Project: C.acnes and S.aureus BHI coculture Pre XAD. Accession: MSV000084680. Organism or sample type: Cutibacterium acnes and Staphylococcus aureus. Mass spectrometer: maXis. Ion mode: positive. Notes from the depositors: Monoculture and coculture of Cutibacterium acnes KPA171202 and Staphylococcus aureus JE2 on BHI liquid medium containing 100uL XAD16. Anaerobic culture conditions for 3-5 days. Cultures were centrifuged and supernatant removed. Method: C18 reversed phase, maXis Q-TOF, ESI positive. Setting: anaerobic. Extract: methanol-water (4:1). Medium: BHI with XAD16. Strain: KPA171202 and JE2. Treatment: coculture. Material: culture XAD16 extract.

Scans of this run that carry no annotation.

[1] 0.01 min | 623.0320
289.9437; 7 | 291.9391; 4 | 329.9594; 4 | 331.9543; 11 | 333.9510; 4
351.9605; 9 | 353.9563; 5 | 373.9655; 4 | 393.9708; 22 | 395.9665; 4
413.9772; 15 | 415.9724; 14 | 455.9872; 19 | 457.9808; 7 | 475.9937; 24
477.9894; 37 | 478.9858; 5 | 540.0056; 100 | 541.0074; 11 | 558.0176; 33
559.0175; 4 | 623.0324; 85

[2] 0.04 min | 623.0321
269.9374; 4 | 287.9490; 4 | 289.9436; 6 | 291.9388; 4 | 331.9544; 11
351.9604; 8 | 353.9563; 5 | 393.9712; 20 | 395.9661; 4 | 413.9765; 14
415.9737; 13 | 455.9871; 19 | 457.9834; 5 | 475.9946; 23 | 477.9902; 41
478.9891; 5 | 540.0060; 98 | 541.0088; 12 | 558.0174; 34 | 559.0184; 5
623.0314; 100

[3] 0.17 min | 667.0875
97.0302; 5 | 188.0076; 4 | 326.7730; 4 | 474.8410; 4 | 539.9982; 9
622.0284; 100 | 623.0315; 16 | 624.0334; 4

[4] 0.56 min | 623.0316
269.9359; 4 | 287.9473; 4 | 289.9435; 7 | 290.9275; 5 | 291.9401; 5
331.9536; 12 | 351.9598; 8 | 353.9549; 4 | 373.9658; 4 | 393.9711; 20
395.9663; 5 | 413.9777; 15 | 415.9725; 13 | 455.9874; 18 | 457.9843; 6
475.9936; 24 | 477.9898; 36 | 478.9883; 4 | 540.0065; 100 | 541.0087; 11
558.0175; 31 | 623.0316; 95

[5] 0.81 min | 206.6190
95.0613; 5 | 102.0555; 7 | 110.0723; 100 | 111.0938; 6 | 123.0962; 3
129.1017; 8 | 130.0482; 13 | 136.0862; 3 | 138.0678; 4 | 147.1099; 3
156.0785; 20 | 157.0794; 3 | 162.1078; 6 | 165.0762; 7 | 175.0957; 7
175.1119; 6 | 176.0820; 6 | 176.1183; 12 | 183.9865; 3 | 193.0184; 3
195.0888; 3 | 204.1173; 5

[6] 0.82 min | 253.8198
102.0557; 5 | 110.0721; 100 | 111.0725; 13 | 129.1042; 13 | 156.0772; 22
157.0803; 5 | 162.1059; 6 | 176.1178; 11 | 181.0972; 7 | 183.1492; 10
205.0869; 5 | 221.1016; 5 | 231.1264; 37 | 232.1226; 12 | 234.1346; 23
235.1183; 12 | 236.1192; 10 | 237.1328; 4 | 242.1891; 4 | 249.0980; 22
249.1344; 13 | 250.0977; 9

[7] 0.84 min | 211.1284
95.0622; 5 | 98.0574; 3 | 110.0714; 100 | 111.0735; 5 | 116.0731; 2
129.1011; 4 | 138.0664; 4 | 138.1255; 3 | 140.1422; 3 | 154.0737; 4
155.0831; 2 | 156.0776; 43 | 157.0821; 4 | 175.1198; 2 | 183.1504; 5
207.1239; 3

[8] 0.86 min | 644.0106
158.9635; 5 | 177.0616; 68 | 191.0765; 100 | 192.0807; 6 | 200.0412; 8
207.0499; 7 | 207.0721; 4 | 226.9514; 25 | 242.9274; 4 | 245.0533; 5
259.0646; 5 | 305.0562; 4 | 313.0368; 6 | 327.0517; 10 | 345.1491; 11
359.1675; 9 | 368.1317; 4 | 387.1333; 3 | 399.1254; 3 | 413.1386; 7
427.1504; 7 | 644.0093; 50

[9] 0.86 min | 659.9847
158.9606; 6 | 174.9369; 4 | 177.0598; 47 | 178.0654; 4 | 191.0768; 100
192.0813; 8 | 193.0351; 7 | 200.0413; 8 | 207.0491; 14 | 226.9512; 36
242.9257; 6 | 245.0432; 6 | 259.0620; 6 | 313.0356; 15 | 321.0350; 4
327.0516; 22 | 345.1494; 13 | 362.9240; 4 | 389.0214; 6 | 413.1376; 8
427.1383; 4 | 449.0117; 5

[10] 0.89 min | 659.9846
158.9648; 22 | 174.9360; 9 | 177.0607; 43 | 191.0773; 100 | 193.0359; 7
200.0444; 26 | 207.0521; 12 | 219.0880; 11 | 226.9531; 88 | 242.9279; 34
259.0675; 7 | 313.0383; 22 | 321.0294; 7 | 327.0550; 23 | 328.0558; 7
359.1634; 11 | 362.9248; 21 | 373.1630; 7 | 413.1311; 10 | 460.2597; 8
531.0277; 9 | 594.2529; 6

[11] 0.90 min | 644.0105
158.9634; 24 | 164.9209; 7 | 174.9329; 7 | 177.0605; 53 | 191.0766; 76
200.0401; 23 | 201.0399; 9 | 207.0511; 9 | 226.9517; 100 | 242.9256; 33
245.0443; 7 | 288.9186; 7 | 304.8918; 7 | 313.0345; 16 | 327.0469; 15
345.1472; 7 | 362.9220; 10 | 373.1588; 9 | 430.9193; 13 | 442.2032; 7
513.1879; 7 | 644.0085; 66

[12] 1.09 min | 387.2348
102.0535; 2 | 118.0871; 45 | 119.0904; 3 | 129.1006; 3 | 130.0858; 4
143.0835; 3 | 147.0757; 3 | 155.0833; 3 | 183.1128; 3 | 197.1011; 3
210.1273; 5 | 211.1084; 70 | 212.1107; 4 | 213.1111; 3 | 214.1297; 3
218.1524; 3 | 228.1341; 5 | 244.1293; 4 | 253.1275; 4 | 260.1256; 4
270.1567; 100 | 271.1583; 9

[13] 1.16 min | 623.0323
125.9907; 4 | 269.9370; 4 | 289.9440; 6 | 291.9381; 4 | 329.9587; 4
331.9538; 11 | 333.9512; 4 | 351.9622; 8 | 353.9546; 5 | 393.9706; 23
395.9668; 4 | 413.9762; 14 | 415.9735; 13 | 455.9876; 20 | 457.9841; 6
475.9946; 24 | 477.9883; 38 | 478.9882; 5 | 540.0063; 96 | 541.0076; 14
558.0170; 33 | 623.0321; 100

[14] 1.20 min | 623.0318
287.9472; 4 | 289.9437; 5 | 291.9385; 4 | 329.9580; 4 | 331.9543; 9
333.9502; 4 | 351.9610; 7 | 353.9569; 4 | 373.9633; 4 | 393.9717; 17
413.9768; 14 | 415.9728; 15 | 455.9875; 17 | 457.9851; 5 | 475.9942; 18
477.9894; 35 | 478.9877; 4 | 540.0071; 95 | 541.0089; 11 | 558.0175; 29
559.0238; 4 | 623.0330; 100

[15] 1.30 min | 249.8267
110.0724; 82 | 112.0878; 15 | 115.0845; 11 | 129.1007; 8 | 151.0953; 9
157.1097; 7 | 162.1003; 15 | 166.0619; 9 | 167.1249; 7 | 176.1202; 21
178.1315; 14 | 183.1521; 16 | 195.1106; 12 | 209.0942; 8 | 212.9486; 7
221.1372; 7 | 226.1468; 8 | 229.1531; 15 | 231.1239; 100 | 232.1263; 25
234.1301; 8 | 237.1343; 11

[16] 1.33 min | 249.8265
110.0722; 60 | 112.0867; 16 | 115.0836; 5 | 129.1036; 7 | 132.1065; 6
162.1043; 13 | 164.1034; 5 | 166.0629; 5 | 167.1201; 8 | 176.1189; 22
177.0996; 5 | 178.1348; 11 | 183.1494; 8 | 221.1392; 8 | 226.1575; 5
229.1557; 14 | 230.1531; 7 | 231.1245; 100 | 232.1300; 19 | 233.1381; 7
235.1159; 21 | 238.1622; 9

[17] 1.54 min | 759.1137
121.0647; 34 | 122.0695; 6 | 136.0604; 7 | 180.8965; 3 | 369.0432; 3
442.0957; 3 | 622.0273; 100 | 623.0255; 12 | 624.0315; 4

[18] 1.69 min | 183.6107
110.0719; 100 | 111.0736; 6 | 111.0924; 2 | 114.0552; 6 | 116.0709; 3
119.0498; 5 | 136.0750; 7 | 156.0764; 5 | 157.1001; 4 | 168.0656; 2

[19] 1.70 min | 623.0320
289.9433; 6 | 291.9381; 4 | 331.9547; 9 | 351.9594; 7 | 373.9637; 4
393.9702; 21 | 413.9771; 12 | 415.9730; 13 | 455.9876; 18 | 457.9821; 5
475.9928; 21 | 477.9892; 38 | 478.9850; 4 | 540.0055; 98 | 541.0078; 13
558.0163; 34 | 559.0179; 4 | 623.0317; 100

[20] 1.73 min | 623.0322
289.9422; 7 | 290.9280; 4 | 329.9580; 4 | 331.9543; 12 | 351.9596; 7
352.9442; 4 | 353.9545; 5 | 373.9648; 4 | 393.9713; 21 | 413.9767; 14
415.9732; 13 | 455.9886; 19 | 457.9847; 7 | 475.9942; 20 | 477.9891; 37
540.0062; 97 | 541.0074; 12 | 558.0164; 32 | 559.0214; 5 | 623.0317; 100

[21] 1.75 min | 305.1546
112.0838; 4 | 115.0857; 3 | 136.0758; 26 | 138.0678; 4 | 156.0815; 3
167.0821; 3 | 175.1233; 3 | 184.1053; 3 | 185.0987; 6 | 187.1072; 5
197.1087; 4 | 201.1260; 10 | 202.1154; 5 | 203.1055; 6 | 209.0990; 11
217.1327; 3 | 227.1145; 100 | 228.1165; 11 | 244.1393; 63 | 245.1430; 5
246.1427; 3 | 275.1515; 5

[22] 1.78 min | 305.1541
110.0718; 4 | 136.0757; 30 | 137.0824; 5 | 143.1170; 5 | 156.0799; 3
157.1081; 3 | 158.0906; 3 | 173.1286; 5 | 185.0962; 9 | 201.1245; 4
203.1035; 13 | 204.1089; 3 | 209.1021; 12 | 211.1071; 2 | 224.1045; 3
226.1289; 3 | 227.1146; 100 | 228.1177; 8 | 229.1135; 3 | 244.1406; 57
245.1446; 6 | 275.1513; 4

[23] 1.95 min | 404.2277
110.0715; 19 | 129.1034; 11 | 138.0644; 10 | 147.0774; 37 | 155.0789; 10
169.1711; 9 | 203.1065; 13 | 227.1109; 11 | 231.1230; 34 | 244.1301; 100
245.1336; 29 | 266.1324; 17 | 266.1672; 14 | 299.1707; 14 | 305.1400; 15
317.1960; 10 | 323.1464; 14 | 340.1764; 10 | 351.1409; 14 | 363.2160; 11
394.2230; 10 | 401.1991; 14

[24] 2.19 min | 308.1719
98.0606; 4 | 113.0723; 4 | 125.0725; 9 | 127.0861; 6 | 155.0827; 42
156.0849; 6 | 158.0959; 5 | 166.1001; 4 | 167.1155; 24 | 168.1190; 4
171.0835; 2 | 172.0833; 2 | 175.1187; 4 | 181.0597; 4 | 194.1274; 3
195.1139; 100 | 196.1131; 14 | 234.1227; 3 | 237.1411; 3 | 242.1442; 4
249.1256; 3 | 308.1733; 17

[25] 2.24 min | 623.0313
269.9372; 4 | 289.9440; 7 | 290.9257; 4 | 291.9391; 4 | 331.9544; 10
351.9619; 9 | 353.9573; 5 | 373.9656; 5 | 393.9713; 21 | 395.9680; 5
413.9769; 14 | 415.9730; 15 | 455.9871; 19 | 457.9859; 5 | 475.9920; 21
477.9892; 36 | 478.9915; 4 | 540.0063; 100 | 541.0084; 12 | 558.0162; 34
559.0184; 4 | 623.0319; 98

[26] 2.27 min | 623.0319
269.9371; 4 | 287.9497; 3 | 289.9446; 7 | 291.9397; 4 | 331.9541; 12
351.9605; 8 | 353.9572; 4 | 373.9633; 4 | 393.9707; 21 | 395.9677; 4
413.9777; 14 | 415.9729; 14 | 455.9875; 18 | 457.9830; 6 | 475.9952; 18
477.9901; 36 | 478.9868; 5 | 540.0068; 95 | 541.0104; 13 | 558.0161; 33
559.0189; 5 | 623.0323; 100

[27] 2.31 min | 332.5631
123.0572; 36 | 127.0866; 5 | 136.0615; 100 | 137.0642; 8 | 138.0672; 6
141.1029; 4 | 142.1221; 4 | 155.1155; 5 | 157.1354; 9 | 171.0855; 6
175.1208; 6 | 177.1055; 6 | 183.1492; 19 | 184.1561; 4 | 187.1443; 9
201.0855; 5 | 215.1419; 5 | 216.0253; 7 | 255.1613; 6 | 262.1363; 5
278.1228; 4 | 307.0670; 4

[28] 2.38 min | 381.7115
110.0725; 14 | 119.0502; 17 | 129.1026; 37 | 130.1031; 8 | 136.0751; 100
137.0794; 12 | 146.0939; 10 | 147.0453; 15 | 181.0981; 39 | 189.0898; 10
215.1394; 56 | 216.1390; 13 | 226.1554; 10 | 232.1405; 12 | 239.1524; 22
240.1373; 17 | 241.1337; 14 | 258.0737; 10 | 292.1327; 11 | 343.2330; 10
351.1675; 11 | 379.2127; 11

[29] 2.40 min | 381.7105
119.0517; 10 | 129.0686; 7 | 129.1051; 19 | 136.0758; 100 | 137.0788; 7
139.0907; 6 | 156.0789; 5 | 181.0986; 22 | 195.1111; 7 | 202.0881; 5
215.1401; 42 | 216.1417; 9 | 226.1551; 7 | 239.1163; 10 | 239.1505; 22
240.0970; 8 | 240.1351; 22 | 292.1328; 8 | 343.2346; 5 | 367.2069; 5
368.1882; 7 | 379.2156; 6

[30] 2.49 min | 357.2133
98.0640; 5 | 120.0799; 8 | 129.1005; 21 | 130.0516; 12 | 147.0764; 54
147.1200; 7 | 148.0829; 8 | 157.0995; 5 | 164.0326; 5 | 173.0929; 5
183.1503; 5 | 185.1000; 5 | 189.0928; 6 | 198.1212; 6 | 199.1791; 6
211.1481; 8 | 227.1013; 12 | 237.9506; 5 | 240.1319; 13 | 244.1304; 100
245.1291; 11 | 277.1183; 6
